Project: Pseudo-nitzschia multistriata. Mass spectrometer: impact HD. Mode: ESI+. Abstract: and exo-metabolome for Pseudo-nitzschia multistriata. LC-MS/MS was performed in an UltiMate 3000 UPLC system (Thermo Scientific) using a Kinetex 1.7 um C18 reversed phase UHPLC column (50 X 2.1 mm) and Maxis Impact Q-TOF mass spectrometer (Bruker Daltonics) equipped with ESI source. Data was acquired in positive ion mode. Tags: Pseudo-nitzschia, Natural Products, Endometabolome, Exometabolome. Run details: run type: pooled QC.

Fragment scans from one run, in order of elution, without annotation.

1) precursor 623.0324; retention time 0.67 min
289.9253 -> 5; 331.9409 -> 7; 351.9465 -> 7; 353.9424 -> 4; 393.9609 -> 17; 413.9680 -> 10; 415.9633 -> 12; 455.9803 -> 16; 457.9773 -> 5; 475.9872 -> 19; 477.9838 -> 32; 478.9842 -> 4; 540.0029 -> 84; 541.0051 -> 10; 558.0137 -> 27; 623.0315 -> 100

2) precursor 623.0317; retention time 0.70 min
289.9258 -> 5; 291.9222 -> 4; 331.9396 -> 10; 351.9468 -> 8; 353.9421 -> 4; 393.9600 -> 18; 413.9683 -> 12; 415.9634 -> 11; 455.9806 -> 16; 457.9775 -> 5; 475.9873 -> 19; 477.9833 -> 33; 540.0031 -> 86; 541.0057 -> 10; 558.0135 -> 32; 623.0315 -> 100

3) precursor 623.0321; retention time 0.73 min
289.9262 -> 5; 331.9391 -> 8; 351.9478 -> 9; 353.9439 -> 5; 393.9608 -> 16; 395.9591 -> 4; 413.9675 -> 12; 415.9641 -> 10; 455.9805 -> 15; 457.9763 -> 6; 475.9887 -> 21; 477.9836 -> 32; 478.9830 -> 4; 540.0031 -> 85; 541.0064 -> 11; 558.0145 -> 29; 623.0322 -> 100

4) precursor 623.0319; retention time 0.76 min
289.9259 -> 6; 331.9396 -> 8; 351.9473 -> 6; 353.9423 -> 5; 393.9600 -> 18; 413.9676 -> 10; 415.9635 -> 12; 455.9800 -> 16; 457.9766 -> 6; 475.9888 -> 18; 477.9840 -> 34; 478.9823 -> 4; 540.0031 -> 88; 541.0054 -> 10; 558.0141 -> 30; 623.0319 -> 100

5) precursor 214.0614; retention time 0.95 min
90.9029 -> 9; 108.9170 -> 14; 130.0307 -> 8; 132.9220 -> 25; 138.9809 -> 8; 149.9099 -> 11; 150.9356 -> 88; 167.9410 -> 15; 168.9482 -> 22; 169.9494 -> 8; 173.9570 -> 8; 174.9548 -> 12; 184.0453 -> 10; 186.0270 -> 56; 187.0283 -> 7; 202.0225 -> 13; 212.0451 -> 10; 214.0616 -> 100

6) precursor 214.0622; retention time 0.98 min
72.8860 -> 8; 114.9083 -> 9; 126.9344 -> 8; 130.0313 -> 7; 131.9139 -> 10; 132.9213 -> 16; 138.9835 -> 11; 150.9361 -> 56; 167.9397 -> 12; 168.9505 -> 19; 173.9515 -> 8; 184.0083 -> 7; 184.0469 -> 8; 186.0270 -> 59; 187.0289 -> 7; 198.0258 -> 7; 202.0228 -> 10; 214.0618 -> 100

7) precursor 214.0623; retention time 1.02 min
72.8902 -> 6; 84.9137 -> 4; 117.0326 -> 6; 130.0291 -> 11; 132.9230 -> 20; 140.9257 -> 4; 142.9192 -> 4; 150.9359 -> 43; 156.0132 -> 5; 158.0287 -> 10; 167.9409 -> 16; 168.9460 -> 8; 173.9531 -> 7; 186.0276 -> 53; 187.0279 -> 5; 202.0235 -> 7; 212.0461 -> 9; 214.0614 -> 100

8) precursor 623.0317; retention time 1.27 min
289.9256 -> 5; 331.9402 -> 9; 351.9471 -> 7; 353.9437 -> 4; 393.9611 -> 17; 413.9676 -> 13; 415.9638 -> 12; 455.9808 -> 15; 457.9765 -> 6; 475.9877 -> 19; 477.9839 -> 31; 478.9810 -> 4; 540.0030 -> 82; 541.0056 -> 11; 558.0140 -> 31; 623.0314 -> 100

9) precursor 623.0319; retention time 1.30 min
287.9302 -> 4; 289.9260 -> 6; 331.9398 -> 9; 351.9465 -> 6; 353.9416 -> 4; 393.9605 -> 18; 413.9671 -> 12; 415.9645 -> 12; 455.9805 -> 17; 457.9755 -> 5; 475.9869 -> 20; 477.9836 -> 32; 478.9831 -> 4; 540.0032 -> 86; 541.0049 -> 10; 558.0137 -> 30; 623.0317 -> 100

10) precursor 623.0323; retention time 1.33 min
289.9257 -> 7; 291.9214 -> 4; 329.9422 -> 4; 331.9396 -> 10; 351.9476 -> 7; 353.9433 -> 4; 393.9607 -> 20; 395.9578 -> 4; 413.9679 -> 13; 415.9629 -> 11; 455.9812 -> 15; 457.9756 -> 5; 475.9881 -> 20; 477.9839 -> 36; 540.0034 -> 90; 541.0048 -> 9; 558.0147 -> 30; 623.0317 -> 100

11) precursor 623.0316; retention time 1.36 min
289.9259 -> 5; 331.9405 -> 9; 351.9468 -> 7; 353.9424 -> 5; 393.9606 -> 18; 413.9690 -> 12; 415.9634 -> 14; 455.9810 -> 16; 457.9758 -> 6; 475.9883 -> 18; 477.9840 -> 34; 478.9806 -> 4; 540.0034 -> 87; 541.0051 -> 11; 558.0142 -> 31; 623.0320 -> 100

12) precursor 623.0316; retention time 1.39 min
289.9258 -> 5; 329.9430 -> 4; 331.9395 -> 9; 351.9468 -> 8; 353.9438 -> 5; 373.9516 -> 4; 393.9602 -> 18; 395.9570 -> 4; 413.9669 -> 12; 415.9637 -> 11; 455.9808 -> 15; 457.9776 -> 5; 475.9878 -> 19; 477.9833 -> 35; 540.0026 -> 89; 541.0054 -> 10; 558.0147 -> 30; 623.0321 -> 100

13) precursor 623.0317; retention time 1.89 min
289.9260 -> 6; 291.9206 -> 4; 331.9397 -> 9; 351.9470 -> 7; 393.9600 -> 17; 395.9578 -> 4; 413.9675 -> 11; 415.9639 -> 13; 455.9803 -> 16; 457.9765 -> 6; 475.9879 -> 19; 477.9831 -> 31; 540.0027 -> 88; 541.0052 -> 10; 558.0132 -> 30; 559.0172 -> 4; 623.0319 -> 100

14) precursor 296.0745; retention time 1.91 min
169.9926 -> 5; 236.0459 -> 24; 237.0555 -> 5; 240.0419 -> 6; 268.0450 -> 12; 269.0470 -> 5; 272.9032 -> 6; 296.0747 -> 100

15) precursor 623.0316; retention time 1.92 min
289.9262 -> 6; 331.9400 -> 10; 351.9478 -> 7; 353.9437 -> 4; 393.9601 -> 18; 413.9678 -> 13; 415.9635 -> 13; 455.9805 -> 16; 457.9760 -> 5; 475.9881 -> 18; 477.9839 -> 35; 478.9814 -> 4; 540.0026 -> 88; 541.0064 -> 11; 558.0145 -> 27; 559.0185 -> 4; 623.0319 -> 100

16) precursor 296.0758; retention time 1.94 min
168.0514 -> 8; 186.9064 -> 5; 228.9254 -> 4; 230.9086 -> 8; 236.0494 -> 31; 237.0494 -> 4; 240.0454 -> 5; 254.0596 -> 4; 268.0409 -> 18; 296.0753 -> 100

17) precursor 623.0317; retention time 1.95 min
287.9294 -> 4; 289.9254 -> 5; 290.9094 -> 4; 291.9214 -> 4; 331.9402 -> 9; 351.9469 -> 8; 393.9598 -> 18; 413.9689 -> 12; 415.9630 -> 11; 455.9808 -> 15; 457.9776 -> 5; 475.9880 -> 19; 477.9838 -> 30; 540.0031 -> 85; 541.0066 -> 10; 558.0143 -> 27; 623.0321 -> 100

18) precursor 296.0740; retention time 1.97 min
130.0282 -> 2; 200.0435 -> 6; 208.0130 -> 3; 226.0225 -> 4; 228.0860 -> 3; 236.0488 -> 29; 237.0520 -> 6; 240.0407 -> 6; 268.0392 -> 30; 268.0789 -> 6; 269.0439 -> 7; 296.0762 -> 100

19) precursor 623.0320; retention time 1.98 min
269.9180 -> 4; 289.9251 -> 6; 331.9399 -> 9; 351.9475 -> 6; 353.9430 -> 4; 373.9539 -> 4; 393.9608 -> 18; 413.9683 -> 13; 415.9635 -> 12; 455.9814 -> 17; 457.9751 -> 4; 475.9870 -> 19; 477.9843 -> 34; 540.0028 -> 87; 541.0056 -> 10; 558.0126 -> 29; 559.0180 -> 4; 623.0317 -> 100

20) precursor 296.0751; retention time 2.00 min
109.0626 -> 2; 123.0425 -> 5; 168.0519 -> 4; 180.0529 -> 4; 200.0433 -> 7; 229.9114 -> 3; 236.0489 -> 34; 237.0509 -> 3; 240.0457 -> 2; 268.0440 -> 25; 269.0484 -> 5; 269.0755 -> 4; 272.9084 -> 2; 296.0746 -> 100

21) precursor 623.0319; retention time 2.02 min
289.9255 -> 5; 331.9404 -> 8; 351.9463 -> 7; 353.9445 -> 4; 373.9518 -> 3; 393.9604 -> 17; 413.9691 -> 11; 415.9637 -> 11; 455.9804 -> 16; 457.9766 -> 4; 475.9874 -> 18; 477.9838 -> 34; 478.9826 -> 4; 540.0030 -> 92; 541.0046 -> 11; 558.0143 -> 28; 559.0189 -> 4; 623.0317 -> 100

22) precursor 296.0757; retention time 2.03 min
168.0540 -> 2; 169.0585 -> 2; 180.0462 -> 3; 181.0593 -> 2; 182.0302 -> 2; 200.0394 -> 4; 203.9128 -> 2; 208.0194 -> 2; 209.0575 -> 4; 228.0809 -> 2; 236.0486 -> 31; 237.0462 -> 3; 240.0467 -> 6; 254.0617 -> 4; 268.0409 -> 23; 268.0826 -> 2; 269.0450 -> 2; 296.0751 -> 100

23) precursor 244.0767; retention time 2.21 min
109.0255 -> 5; 119.0120 -> 7; 125.0581 -> 6; 130.0286 -> 21; 136.9162 -> 6; 156.0117 -> 6; 156.0471 -> 7; 158.0262 -> 6; 184.0453 -> 16; 186.0262 -> 100; 187.0263 -> 6; 195.9378 -> 6; 202.0219 -> 17; 212.0495 -> 23; 244.0759 -> 8

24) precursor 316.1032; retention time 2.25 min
104.9943 -> 13; 107.0415 -> 7; 131.0358 -> 6; 149.0266 -> 21; 152.9769 -> 8; 174.9755 -> 5; 184.0449 -> 7; 198.0654 -> 100; 199.0650 -> 14; 210.0299 -> 12; 228.0325 -> 7; 240.0789 -> 70; 241.0854 -> 19; 272.1076 -> 11; 286.0873 -> 7

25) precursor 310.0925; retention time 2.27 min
170.9863 -> 4; 182.0305 -> 8; 210.0296 -> 27; 210.0666 -> 23; 211.0322 -> 5; 238.0635 -> 100; 239.0680 -> 14; 240.0700 -> 4; 282.0599 -> 46; 283.0650 -> 4; 310.0926 -> 51

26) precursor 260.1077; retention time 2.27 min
142.0315 -> 2; 170.0289 -> 3; 172.0819 -> 20; 182.0673 -> 2; 183.0437 -> 2; 184.0473 -> 14; 185.0529 -> 11; 186.0571 -> 3; 197.0558 -> 2; 198.0642 -> 20; 199.0713 -> 33; 200.0437 -> 16; 200.0803 -> 28; 201.0822 -> 5; 213.0499 -> 3; 228.0789 -> 100; 229.0810 -> 12; 246.0898 -> 2

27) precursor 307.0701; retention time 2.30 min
92.9898 -> 18; 96.0248 -> 15; 108.0038 -> 22; 120.0062 -> 42; 123.0414 -> 52; 124.0493 -> 65; 136.0042 -> 24; 148.0174 -> 41; 182.0325 -> 10; 183.9782 -> 34; 204.0182 -> 65; 210.0313 -> 31; 210.0669 -> 20; 213.0894 -> 18; 238.0643 -> 100; 241.0878 -> 51; 282.0573 -> 34; 307.0701 -> 58

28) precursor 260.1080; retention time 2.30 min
97.0227 -> 6; 105.0287 -> 4; 170.0631 -> 4; 171.0343 -> 4; 172.0843 -> 17; 173.0872 -> 4; 184.0464 -> 23; 185.0546 -> 21; 198.0644 -> 30; 199.0713 -> 15; 200.0461 -> 12; 200.0802 -> 24; 228.0796 -> 100; 229.0814 -> 17

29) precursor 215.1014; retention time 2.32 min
90.9032 -> 19; 93.0155 -> 5; 108.0014 -> 9; 108.9168 -> 5; 114.9087 -> 9; 132.9228 -> 28; 138.9843 -> 5; 150.9360 -> 100; 164.9937 -> 5; 167.9410 -> 16; 168.9511 -> 22; 171.9560 -> 6; 173.9516 -> 6; 189.9687 -> 11; 195.0488 -> 5; 207.9818 -> 14; 213.0882 -> 25

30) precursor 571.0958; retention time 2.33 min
146.0360 -> 1; 155.9792 -> 2; 226.0015 -> 4; 279.0694 -> 1; 292.9969 -> 15; 294.0015 -> 2; 295.1004 -> 2; 301.0569 -> 100; 302.0595 -> 20; 303.0558 -> 5; 311.0117 -> 1; 319.0696 -> 3; 342.0862 -> 2

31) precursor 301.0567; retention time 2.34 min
108.0067 -> 2; 145.0278 -> 2; 182.0310 -> 8; 210.0296 -> 5; 210.0654 -> 16; 211.0657 -> 2; 238.0641 -> 100; 239.0668 -> 14; 240.0684 -> 1; 240.9755 -> 1; 270.0941 -> 26; 271.0965 -> 6; 272.0995 -> 2; 301.0558 -> 6

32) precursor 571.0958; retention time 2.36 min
146.0353 -> 1; 155.9796 -> 2; 226.0008 -> 2; 271.0135 -> 2; 279.0738 -> 2; 292.9973 -> 16; 293.9982 -> 2; 294.9945 -> 1; 295.0986 -> 2; 301.0567 -> 100; 302.0601 -> 15; 303.0559 -> 5; 319.0692 -> 2

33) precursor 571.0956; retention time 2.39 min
155.9795 -> 10; 226.0067 -> 6; 271.0115 -> 7; 291.1025 -> 7; 292.9967 -> 26; 293.1200 -> 19; 294.9922 -> 4; 295.0969 -> 49; 295.1355 -> 9; 296.1032 -> 4; 297.1151 -> 6; 301.0570 -> 100; 302.0591 -> 15; 303.0515 -> 8; 323.1356 -> 5; 354.1422 -> 5; 516.0970 -> 4

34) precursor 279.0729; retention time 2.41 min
92.0059 -> 30; 93.0111 -> 3; 95.0174 -> 4; 108.0039 -> 59; 109.0068 -> 5; 110.0199 -> 8; 122.0337 -> 8; 123.0407 -> 4; 124.0496 -> 100; 125.0345 -> 6; 125.0520 -> 7; 148.9902 -> 4; 155.9787 -> 46; 186.0050 -> 10; 204.0179 -> 64; 205.0197 -> 4; 213.0887 -> 21; 279.0738 -> 8

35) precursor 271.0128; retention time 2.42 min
64.9898 -> 2; 78.9699 -> 2; 80.0028 -> 5; 92.0061 -> 54; 93.0075 -> 3; 108.0037 -> 100; 109.0068 -> 5; 110.0196 -> 17; 115.9881 -> 12; 120.0191 -> 4; 123.0422 -> 5; 135.0435 -> 3; 137.0600 -> 4; 155.9790 -> 76; 156.9797 -> 3; 157.9778 -> 3; 189.1003 -> 3; 202.0213 -> 3

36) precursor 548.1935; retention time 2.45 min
108.0048 -> 3; 238.0645 -> 85; 239.0696 -> 20; 249.0925 -> 4; 270.0937 -> 36; 271.0960 -> 8; 279.0712 -> 6; 319.1389 -> 8; 333.1598 -> 5; 351.1602 -> 5; 361.1523 -> 12; 393.1814 -> 24; 394.1880 -> 11; 494.0013 -> 4; 516.1666 -> 57; 517.1701 -> 12; 518.1564 -> 4; 548.1929 -> 100

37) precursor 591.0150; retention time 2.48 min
155.9791 -> 6; 285.0034 -> 5; 287.0015 -> 2; 305.1204 -> 1; 306.9869 -> 100; 307.9903 -> 13; 308.9845 -> 32; 309.1135 -> 1; 309.9855 -> 2; 324.9984 -> 5; 326.9969 -> 2; 348.0141 -> 1; 350.0172 -> 1; 376.9911 -> 2; 378.9861 -> 1

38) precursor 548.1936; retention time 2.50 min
155.9783 -> 100; 156.9819 -> 22; 181.0530 -> 7; 238.0655 -> 42; 263.1082 -> 10; 265.0833 -> 41; 265.1205 -> 9; 267.0994 -> 12; 269.1130 -> 9; 270.0940 -> 50; 285.0040 -> 74; 286.0079 -> 14; 287.0003 -> 31; 288.0046 -> 6; 361.1404 -> 7; 362.1438 -> 7; 516.1640 -> 17; 548.1921 -> 18

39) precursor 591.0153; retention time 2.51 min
108.0052 -> 2; 155.9790 -> 8; 285.0024 -> 8; 305.1146 -> 3; 306.9874 -> 100; 307.0992 -> 5; 307.1340 -> 7; 307.9867 -> 14; 308.1526 -> 2; 308.9850 -> 27; 309.0813 -> 1; 309.1130 -> 3; 309.1656 -> 1; 309.9862 -> 4; 311.1293 -> 2; 324.9973 -> 6; 326.9960 -> 3; 342.1445 -> 1

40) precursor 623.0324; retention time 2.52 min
289.9280 -> 5; 331.9392 -> 9; 351.9474 -> 5; 393.9598 -> 14; 395.9571 -> 4; 413.9674 -> 11; 415.9625 -> 11; 455.9807 -> 14; 457.9766 -> 6; 475.9880 -> 15; 477.9841 -> 32; 540.0031 -> 83; 541.0063 -> 10; 558.0146 -> 26; 623.0319 -> 100

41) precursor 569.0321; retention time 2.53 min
108.0053 -> 7; 129.9758 -> 4; 155.9789 -> 100; 156.9831 -> 6; 197.0504 -> 4; 255.0970 -> 3; 269.1168 -> 4; 281.0960 -> 4; 285.0017 -> 45; 285.1123 -> 7; 286.0079 -> 10; 286.9983 -> 18; 313.1417 -> 6; 323.1322 -> 4; 324.1450 -> 4

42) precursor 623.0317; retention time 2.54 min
289.9258 -> 6; 331.9393 -> 8; 351.9477 -> 6; 353.9424 -> 5; 393.9608 -> 18; 395.9583 -> 4; 413.9677 -> 11; 415.9637 -> 11; 455.9808 -> 18; 457.9772 -> 5; 475.9871 -> 19; 477.9838 -> 33; 478.9815 -> 4; 540.0027 -> 86; 541.0054 -> 11; 558.0135 -> 27; 623.0323 -> 100

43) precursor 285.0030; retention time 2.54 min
80.0038 -> 4; 92.0059 -> 63; 93.0098 -> 4; 108.0040 -> 100; 109.0077 -> 8; 110.0201 -> 13; 111.0238 -> 2; 113.0215 -> 1; 120.0173 -> 6; 121.0623 -> 2; 123.0041 -> 1; 123.0416 -> 2; 129.9794 -> 12; 131.9760 -> 2; 155.9788 -> 88; 156.9813 -> 6; 157.9772 -> 4; 219.0172 -> 2

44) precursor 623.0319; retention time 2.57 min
289.9254 -> 6; 331.9394 -> 9; 333.9353 -> 4; 351.9471 -> 6; 393.9607 -> 18; 395.9572 -> 4; 413.9675 -> 12; 415.9633 -> 12; 455.9802 -> 19; 457.9769 -> 6; 475.9875 -> 18; 477.9830 -> 35; 540.0021 -> 89; 541.0059 -> 11; 558.0152 -> 30; 559.0174 -> 4; 623.0317 -> 100

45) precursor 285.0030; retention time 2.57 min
80.0056 -> 3; 92.0061 -> 64; 93.0076 -> 4; 93.0280 -> 4; 97.0229 -> 3; 108.0038 -> 100; 109.0084 -> 4; 110.0194 -> 27; 123.0431 -> 4; 129.9799 -> 7; 131.9785 -> 5; 155.9796 -> 83; 156.9804 -> 4; 157.9789 -> 4; 167.9411 -> 3; 175.0847 -> 4; 232.1088 -> 3; 279.0447 -> 3

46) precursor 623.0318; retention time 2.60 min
289.9255 -> 5; 331.9404 -> 9; 351.9464 -> 7; 353.9439 -> 4; 393.9602 -> 17; 413.9686 -> 11; 415.9637 -> 11; 455.9814 -> 17; 457.9764 -> 6; 475.9877 -> 20; 477.9839 -> 32; 540.0027 -> 87; 541.0055 -> 9; 558.0144 -> 27; 623.0318 -> 100

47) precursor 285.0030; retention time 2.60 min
80.0061 -> 4; 92.0061 -> 69; 93.0108 -> 5; 99.0016 -> 4; 108.0040 -> 80; 109.0079 -> 4; 110.0207 -> 15; 119.0504 -> 4; 123.0432 -> 4; 129.9796 -> 19; 130.9876 -> 4; 155.9787 -> 100; 177.0584 -> 5; 179.0780 -> 4; 207.0796 -> 4; 283.1370 -> 4

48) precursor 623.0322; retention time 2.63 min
289.9254 -> 5; 291.9220 -> 5; 331.9397 -> 9; 351.9473 -> 6; 353.9429 -> 4; 393.9597 -> 17; 395.9554 -> 4; 413.9683 -> 12; 415.9640 -> 13; 455.9805 -> 16; 457.9763 -> 4; 475.9868 -> 18; 477.9834 -> 33; 478.9847 -> 5; 540.0032 -> 87; 541.0049 -> 11; 558.0140 -> 28; 623.0318 -> 100

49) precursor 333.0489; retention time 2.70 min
123.0438 -> 4; 149.0279 -> 14; 156.0435 -> 5; 177.0214 -> 4; 331.1949 -> 8; 333.0480 -> 100

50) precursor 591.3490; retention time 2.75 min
91.0103 -> 1; 105.0290 -> 2; 117.0311 -> 2; 191.0581 -> 2; 233.1099 -> 15; 234.1136 -> 3; 278.1722 -> 100; 279.1756 -> 21; 280.1793 -> 2

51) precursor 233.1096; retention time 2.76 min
91.0104 -> 55; 105.0288 -> 32; 115.0148 -> 21; 117.0313 -> 38; 129.0327 -> 20; 141.0362 -> 19; 155.0530 -> 31; 178.0486 -> 38; 190.0495 -> 19; 191.0587 -> 87; 192.0640 -> 23; 202.0516 -> 20; 203.0596 -> 100; 204.0669 -> 69; 205.0756 -> 51; 217.0771 -> 52; 218.0845 -> 99; 233.1101 -> 48

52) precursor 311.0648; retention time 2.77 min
92.0058 -> 16; 93.0118 -> 3; 108.0036 -> 45; 110.0202 -> 5; 125.0207 -> 3; 141.0197 -> 7; 154.0312 -> 8; 155.0368 -> 6; 155.9792 -> 44; 156.0443 -> 100; 156.9809 -> 3; 157.0471 -> 6; 157.9778 -> 4; 173.0295 -> 6; 217.9996 -> 11; 230.0574 -> 5; 245.0826 -> 15; 311.0652 -> 16

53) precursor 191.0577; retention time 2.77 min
115.0155 -> 4; 152.0311 -> 4; 163.0280 -> 2; 165.0389 -> 25; 166.0416 -> 4; 178.0475 -> 7; 188.0336 -> 2; 189.0427 -> 41; 191.0577 -> 100

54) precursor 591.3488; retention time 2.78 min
91.0104 -> 2; 105.0284 -> 2; 117.0307 -> 3; 155.0526 -> 1; 191.0560 -> 2; 233.1088 -> 16; 234.1138 -> 2; 278.1721 -> 100; 279.1757 -> 20; 280.1756 -> 2

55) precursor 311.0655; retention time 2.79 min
92.0057 -> 14; 93.0109 -> 3; 108.0040 -> 41; 123.0440 -> 2; 127.0126 -> 4; 141.0184 -> 2; 154.0284 -> 11; 155.0371 -> 4; 155.9794 -> 32; 156.0445 -> 100; 156.9804 -> 3; 157.0487 -> 4; 173.0283 -> 10; 218.0009 -> 2; 230.0566 -> 2; 236.0104 -> 2; 245.0815 -> 6; 311.0644 -> 13

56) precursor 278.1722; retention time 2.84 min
91.0106 -> 44; 105.0288 -> 58; 117.0310 -> 67; 129.0336 -> 22; 155.0533 -> 38; 178.0487 -> 27; 179.0560 -> 39; 191.0581 -> 100; 192.0639 -> 27; 193.0733 -> 18; 203.0597 -> 29; 204.0667 -> 30; 205.0752 -> 56; 218.0844 -> 65; 219.0888 -> 11; 233.1100 -> 80; 234.1133 -> 15; 278.1724 -> 34

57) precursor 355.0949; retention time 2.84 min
106.0256 -> 10; 108.0045 -> 9; 155.9787 -> 16; 166.9960 -> 17; 168.0461 -> 25; 186.0384 -> 14; 187.0449 -> 14; 200.0550 -> 18; 229.0492 -> 12; 242.0691 -> 14; 243.0669 -> 68; 244.0735 -> 48; 245.0766 -> 11; 257.0837 -> 40; 259.0995 -> 85; 260.1003 -> 12; 305.0537 -> 100; 306.0570 -> 11

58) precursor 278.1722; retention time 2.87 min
91.0104 -> 41; 105.0288 -> 61; 117.0313 -> 69; 129.0337 -> 22; 155.0528 -> 45; 178.0484 -> 24; 179.0558 -> 29; 191.0582 -> 100; 192.0633 -> 27; 193.0729 -> 15; 203.0593 -> 27; 204.0666 -> 30; 205.0755 -> 57; 218.0845 -> 57; 219.0874 -> 12; 233.1096 -> 68; 234.1128 -> 11; 278.1714 -> 35

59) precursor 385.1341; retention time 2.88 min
109.0227 -> 5; 123.0020 -> 5; 123.0437 -> 5; 124.0475 -> 10; 137.0614 -> 6; 163.0427 -> 11; 173.0475 -> 6; 193.0523 -> 5; 198.0764 -> 100; 199.0854 -> 17; 200.0938 -> 25; 201.0963 -> 10; 204.0177 -> 13; 214.0722 -> 65; 215.0749 -> 10; 255.1202 -> 8; 319.1526 -> 7; 385.1322 -> 12

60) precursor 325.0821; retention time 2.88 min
106.0244 -> 4; 107.0484 -> 3; 121.0269 -> 2; 122.0213 -> 17; 123.0261 -> 2; 123.0398 -> 3; 125.0219 -> 3; 156.0456 -> 14; 169.9973 -> 5; 198.0629 -> 9; 280.0385 -> 3; 282.0572 -> 41; 291.1383 -> 3; 298.0535 -> 7; 300.0700 -> 100; 301.0763 -> 3; 323.1304 -> 3; 323.2022 -> 3

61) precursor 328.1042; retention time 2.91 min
121.0229 -> 3; 123.0441 -> 2; 160.0426 -> 2; 185.0515 -> 2; 198.0657 -> 5; 211.1140 -> 2; 215.1129 -> 2; 226.0644 -> 3; 240.0482 -> 2; 254.0592 -> 4; 258.0526 -> 3; 282.0589 -> 47; 283.0609 -> 7; 284.0681 -> 3; 300.0707 -> 100; 301.0708 -> 10; 302.0769 -> 3; 328.1056 -> 3

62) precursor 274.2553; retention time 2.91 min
70.0164 -> 2; 88.0317 -> 7; 91.0133 -> 1; 102.0497 -> 6; 105.0291 -> 2; 106.0456 -> 9; 117.0294 -> 2; 179.0536 -> 1; 191.0578 -> 3; 203.0586 -> 2; 205.0735 -> 2; 212.2119 -> 1; 218.0845 -> 2; 230.2243 -> 3; 233.1085 -> 2; 256.2427 -> 22; 257.2458 -> 3; 274.2555 -> 100

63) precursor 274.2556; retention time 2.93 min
70.0169 -> 4; 88.0319 -> 9; 105.0300 -> 8; 106.0448 -> 13; 117.0311 -> 9; 155.0538 -> 5; 179.0569 -> 4; 191.0616 -> 10; 203.0602 -> 7; 204.0685 -> 5; 205.0787 -> 3; 216.0672 -> 4; 217.0773 -> 4; 218.0850 -> 8; 233.1135 -> 4; 254.2283 -> 11; 256.2440 -> 15; 274.2558 -> 100

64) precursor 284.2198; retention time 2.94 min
93.0275 -> 7; 95.0431 -> 10; 109.0646 -> 5; 117.0311 -> 45; 128.0257 -> 13; 129.0328 -> 41; 131.0493 -> 14; 132.0524 -> 5; 141.0350 -> 24; 143.0514 -> 100; 145.0659 -> 8; 155.0537 -> 13; 157.0697 -> 23; 169.0713 -> 9; 171.0851 -> 13; 183.0884 -> 14; 197.1066 -> 22; 284.2196 -> 33

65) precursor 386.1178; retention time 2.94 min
108.0029 -> 6; 123.0019 -> 8; 123.0434 -> 7; 125.0203 -> 7; 153.0426 -> 9; 155.9789 -> 9; 172.0547 -> 9; 177.0634 -> 4; 183.0316 -> 4; 197.0535 -> 5; 214.0725 -> 5; 229.0856 -> 100; 230.0906 -> 54; 231.0998 -> 44; 232.1029 -> 4; 293.0541 -> 4; 320.1345 -> 6; 386.1192 -> 28

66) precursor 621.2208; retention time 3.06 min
322.0904 -> 100; 323.0936 -> 18; 324.0964 -> 2; 540.0031 -> 2

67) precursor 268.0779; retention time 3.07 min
156.0487 -> 2; 168.0494 -> 2; 184.0840 -> 85; 185.0871 -> 11; 196.0875 -> 2; 212.0823 -> 64; 213.0856 -> 6; 214.0927 -> 1; 240.0812 -> 2; 268.0781 -> 100

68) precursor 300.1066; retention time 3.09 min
184.0837 -> 7; 212.0824 -> 17; 213.0880 -> 2; 240.0813 -> 2; 268.0776 -> 100; 269.0817 -> 16; 270.0608 -> 1; 270.0860 -> 2; 286.0893 -> 20; 287.0940 -> 4; 298.0885 -> 1

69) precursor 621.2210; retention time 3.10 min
289.9290 -> 5; 311.9318 -> 5; 322.0905 -> 37; 323.0926 -> 8; 331.9408 -> 10; 351.9474 -> 9; 353.9432 -> 5; 373.9518 -> 5; 393.9595 -> 20; 413.9671 -> 12; 415.9623 -> 12; 455.9816 -> 18; 457.9762 -> 8; 475.9879 -> 24; 477.9842 -> 44; 540.0027 -> 100; 541.0056 -> 13; 558.0147 -> 37

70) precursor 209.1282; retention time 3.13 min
121.0627 -> 5; 124.0499 -> 5; 133.0657 -> 4; 137.0576 -> 4; 138.0311 -> 4; 148.0536 -> 4; 151.0425 -> 24; 151.0769 -> 5; 153.0562 -> 5; 161.0644 -> 5; 166.0658 -> 8; 167.0768 -> 5; 179.0778 -> 63; 180.0848 -> 6; 193.0954 -> 49; 194.1037 -> 60; 195.1078 -> 6; 209.1280 -> 100

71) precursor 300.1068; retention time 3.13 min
81.0240 -> 1; 95.0427 -> 2; 107.0505 -> 2; 109.0615 -> 2; 123.0081 -> 2; 123.0442 -> 2; 145.0656 -> 1; 149.0616 -> 1; 151.0772 -> 1; 184.0849 -> 7; 212.0824 -> 16; 268.0778 -> 100; 269.0803 -> 22; 286.0888 -> 26; 287.0936 -> 3; 288.0912 -> 1

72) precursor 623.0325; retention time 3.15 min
287.9309 -> 5; 289.9263 -> 6; 331.9395 -> 10; 351.9465 -> 7; 373.9528 -> 4; 393.9602 -> 16; 395.9585 -> 4; 413.9674 -> 13; 415.9637 -> 10; 455.9810 -> 13; 457.9781 -> 6; 475.9870 -> 17; 477.9833 -> 35; 540.0035 -> 89; 541.0059 -> 10; 558.0142 -> 27; 559.0167 -> 4; 623.0318 -> 100

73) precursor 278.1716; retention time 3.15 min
91.0103 -> 53; 105.0290 -> 62; 117.0310 -> 63; 129.0357 -> 18; 148.9902 -> 30; 155.0527 -> 30; 178.0488 -> 21; 179.0561 -> 58; 191.0580 -> 79; 192.0611 -> 17; 193.0745 -> 21; 203.0604 -> 34; 204.0655 -> 40; 205.0763 -> 48; 217.0791 -> 20; 218.0854 -> 100; 233.1096 -> 96; 278.1746 -> 47

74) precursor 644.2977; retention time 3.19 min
268.0778 -> 100; 269.0813 -> 18; 270.0840 -> 2; 286.0899 -> 12; 287.0931 -> 2; 314.1235 -> 35; 315.1270 -> 7; 333.0997 -> 2; 336.1072 -> 44; 342.1047 -> 7; 489.6738 -> 4; 490.1752 -> 2
